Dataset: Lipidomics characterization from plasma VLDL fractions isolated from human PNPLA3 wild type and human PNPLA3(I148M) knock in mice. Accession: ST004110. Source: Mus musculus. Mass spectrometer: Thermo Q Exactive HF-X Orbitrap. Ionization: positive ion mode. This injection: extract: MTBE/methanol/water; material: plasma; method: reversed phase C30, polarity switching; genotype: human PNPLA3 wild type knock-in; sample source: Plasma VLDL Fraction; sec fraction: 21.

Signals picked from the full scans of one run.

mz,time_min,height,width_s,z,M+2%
965.792,19.98,6.8e5,7,-,-
894.755,20.00,5.8e6,7,-,-
704.636,20.00,2.0e6,222,1,-
1015.809,20.00,1.6e6,5,1,25
944.771,20.01,1.8e7,5,1,23
949.726,20.01,3.6e6,6,1,24
877.784,20.03,1.1e6,5,1,-
895.759,20.11,3.6e6,7,-,-
994.786,20.11,2.5e6,5,1,29
868.740,20.13,3.6e6,7,1,22
873.695,20.13,9.7e5,7,1,-
250.178,20.13,8.2e5,328,-,-
285.131,20.13,7.3e5,286,-,-
842.724,20.14,1.0e6,7,1,-
968.771,20.16,2.9e6,6,1,-
918.755,20.16,2.1e6,8,1,-
973.727,20.16,6.0e5,5,1,-
818.724,20.20,2.1e6,9,1,19
877.784,20.22,1.1e6,5,1,-
906.755,20.22,7.5e5,6,1,-
792.708,20.23,9.5e5,9,1,-
679.576,20.26,6.2e5,244,-,-
849.695,20.28,1.4e6,16,1,20
844.740,20.29,6.8e6,16,1,18
875.711,20.29,4.3e6,7,1,20
941.792,20.29,2.1e6,8,1,22
915.777,20.29,7.0e5,14,1,-
870.755,20.30,2.3e7,8,1,20
970.786,20.30,7.3e6,6,1,29
975.742,20.30,9.4e5,7,1,27
1041.823,20.30,6.2e5,6,1,-
899.711,20.32,2.3e6,7,1,-
965.792,20.32,1.0e6,10,1,-
894.755,20.33,1.3e7,11,1,-
944.771,20.35,5.5e6,5,1,-
949.727,20.35,7.0e5,7,1,-
967.808,20.38,2.7e6,10,1,24
896.771,20.39,2.9e7,11,1,21
901.726,20.39,5.2e6,9,1,19
882.755,20.41,6.4e5,8,1,-
868.740,20.45,1.3e6,6,1,-
951.742,20.48,4.1e6,6,1,22
946.787,20.49,4.7e7,5,1,24
1017.824,20.49,3.6e6,5,1,25
920.771,20.51,8.8e7,6,1,26
870.755,20.51,3.1e7,7,1,20
991.808,20.51,6.1e6,6,1,30
875.711,20.51,3.1e6,9,1,18
941.792,20.51,2.4e6,6,1,25
832.739,20.51,1.4e6,6,1,-
968.915,20.51,9.2e5,4,1,-
908.771,20.51,8.9e5,7,1,27
941.704,20.51,8.5e5,7,1,-
230.187,20.51,8.4e5,6,2,-
963.813,20.51,7.8e5,5,1,-
988.814,20.51,7.4e5,6,1,-
996.800,20.51,6.3e5,5,1,-
230.195,20.51,6.2e5,6,-,-
925.726,20.52,7.7e6,7,1,-
973.803,20.52,1.5e6,9,1,-
987.813,20.52,7.3e5,5,-,-
227.114,20.54,7.6e5,499,-,-
884.771,20.57,2.0e6,8,1,19
858.755,20.58,2.6e6,7,1,21
844.739,20.63,1.5e6,7,1,-
927.742,20.66,3.6e6,9,1,23
922.787,20.67,3.3e7,9,1,24
993.824,20.68,2.6e6,8,1,26
908.771,20.68,1.3e6,7,1,-
896.771,20.70,5.9e7,6,1,-
901.726,20.70,6.2e6,6,1,-
967.808,20.70,4.3e6,6,1,-
794.723,20.70,1.5e6,6,1,-
224.188,20.70,5.7e5,6,-,-
882.755,20.73,8.1e5,5,1,-
972.801,20.74,1.5e6,7,-,-
851.710,20.77,6.3e6,5,1,17
867.684,20.77,6.7e5,4,1,-
846.755,20.79,6.8e7,6,1,18
917.792,20.79,5.3e6,6,1,20
825.695,20.79,9.1e5,10,1,-
211.684,20.79,6.5e5,6,-,-
891.776,20.79,6.4e5,6,1,-
820.739,20.80,8.0e6,10,1,17
934.786,20.80,1.0e6,5,-,-
903.741,20.82,8.9e6,7,1,16
919.715,20.82,9.0e5,7,1,-
898.786,20.83,1.5e8,6,1,20
969.823,20.83,1.0e7,6,1,26
224.691,20.83,1.3e6,6,2,-
224.698,20.83,1.2e6,5,-,-
965.829,20.83,1.0e6,6,1,-
224.942,20.83,7.9e5,6,-,-
224.949,20.83,7.4e5,6,-,-
601.519,20.83,5.7e5,8,-,-
954.815,20.83,5.7e5,9,1,-
928.798,20.84,1.5e6,7,1,-
599.503,20.84,9.0e5,7,1,-
913.798,20.84,6.5e5,11,-,-
872.771,20.86,2.5e8,6,1,20
943.808,20.86,1.9e7,6,1,23
218.188,20.86,2.5e6,6,2,-
218.194,20.86,2.1e6,6,2,-
915.814,20.86,1.9e6,6,1,-
939.812,20.86,1.8e6,7,1,-
218.438,20.86,1.5e6,7,-,-
575.503,20.86,1.3e6,7,1,-
218.445,20.86,1.2e6,6,-,-
927.808,20.86,1.1e6,11,-,-
914.819,20.86,1.1e6,6,-,-
877.726,20.87,1.6e7,7,1,18
893.700,20.87,1.7e6,7,1,-
1029.881,20.87,9.8e5,7,1,-
948.802,20.92,2.4e7,6,1,-
972.801,20.92,3.2e6,6,1,-
953.757,20.93,1.6e6,7,1,-
1019.841,20.93,1.4e6,6,1,32
268.014,20.93,6.8e5,486,-,-
922.787,20.95,8.4e7,6,1,-
993.824,20.95,5.4e6,5,1,-
700.631,20.95,9.1e5,6,-,-
815.784,20.95,7.4e5,5,1,-
943.720,20.95,7.2e5,5,1,-
927.742,20.96,6.0e6,6,1,-
230.691,20.96,7.7e5,6,2,-
910.787,20.97,1.3e6,11,1,-
896.771,20.99,1.8e7,6,1,-
886.787,20.99,6.3e6,6,1,19
974.817,20.99,3.2e6,7,1,36
901.726,20.99,1.6e6,5,1,-
808.740,20.99,7.7e5,8,1,24
967.807,21.00,1.2e6,5,1,-
891.742,21.00,6.1e5,7,1,-
860.771,21.02,1.1e7,6,1,18
851.678,21.02,7.7e5,8,1,-
931.809,21.02,7.4e5,6,1,-
865.726,21.03,1.4e6,5,1,20
953.758,21.06,1.2e6,6,-,-
955.770,21.06,6.8e5,10,1,-
929.757,21.08,2.6e6,8,1,24
707.607,21.08,2.5e6,18,-,-
995.840,21.08,1.9e6,8,1,26
912.802,21.08,1.1e6,8,1,29
408.308,21.08,1.0e6,15,-,-
898.787,21.12,5.6e7,6,1,-
924.802,21.12,2.9e7,9,1,-
903.742,21.12,5.0e6,6,1,-
969.824,21.12,3.4e6,6,1,-
250.178,21.12,8.1e5,17,-,-
977.834,21.12,7.2e5,8,1,-
919.716,21.12,5.9e5,4,1,-
950.816,21.14,6.2e6,11,1,28
245.124,21.14,4.3e6,680,-,-
877.726,21.14,9.2e5,5,1,-
751.518,21.14,6.0e5,96,-,-
872.771,21.15,1.5e7,5,1,-
311.045,21.15,1.0e6,155,-,-
943.808,21.15,7.4e5,4,1,-
900.836,21.17,1.9e7,3,1,19
829.799,21.18,3.3e8,6,1,16
834.754,21.18,1.5e7,6,1,17
207.445,21.18,3.1e6,6,2,-
207.451,21.18,2.5e6,5,2,-
882.826,21.18,2.0e6,6,1,-
856.810,21.18,1.9e6,6,1,28
523.472,21.18,1.8e6,6,1,-
207.696,21.18,1.7e6,6,-,-
885.823,21.18,1.7e6,6,1,-
871.844,21.18,1.4e6,6,-,-
986.909,21.18,1.3e6,5,1,-
884.837,21.18,9.1e5,6,-,-
833.746,21.18,8.7e5,5,-,-
828.793,21.19,2.1e7,5,-,-
570.547,21.19,5.1e6,6,1,10
872.842,21.19,2.2e6,6,1,-
854.730,21.19,1.6e6,6,-,-
850.728,21.19,1.4e6,7,1,-
207.702,21.19,1.3e6,6,-,-
896.842,21.19,1.3e6,5,1,-
899.832,21.19,1.2e6,4,-,-
827.787,21.19,1.0e6,6,-,-
936.802,21.19,1.0e6,7,1,-
336.311,21.19,7.0e5,20,-,-
290.269,21.21,7.1e5,15,-,-
905.757,21.22,5.5e6,5,1,18
225.195,21.22,1.9e6,6,-,-
789.683,21.22,1.2e6,312,-,-
225.446,21.22,1.2e6,6,-,-
893.792,21.22,9.6e5,6,-,-
900.801,21.24,1.7e8,6,1,22
971.839,21.24,1.1e7,5,1,26
822.755,21.24,1.1e7,7,1,21
225.202,21.24,1.2e6,5,-,-
718.646,21.24,9.7e5,11,-,-
225.453,21.24,8.5e5,7,-,-
967.842,21.24,8.1e5,4,1,-
224.854,21.24,6.7e5,8,-,-
681.651,21.25,5.1e6,339,1,15
366.321,21.25,3.6e6,419,-,-
601.519,21.25,2.6e6,7,1,-
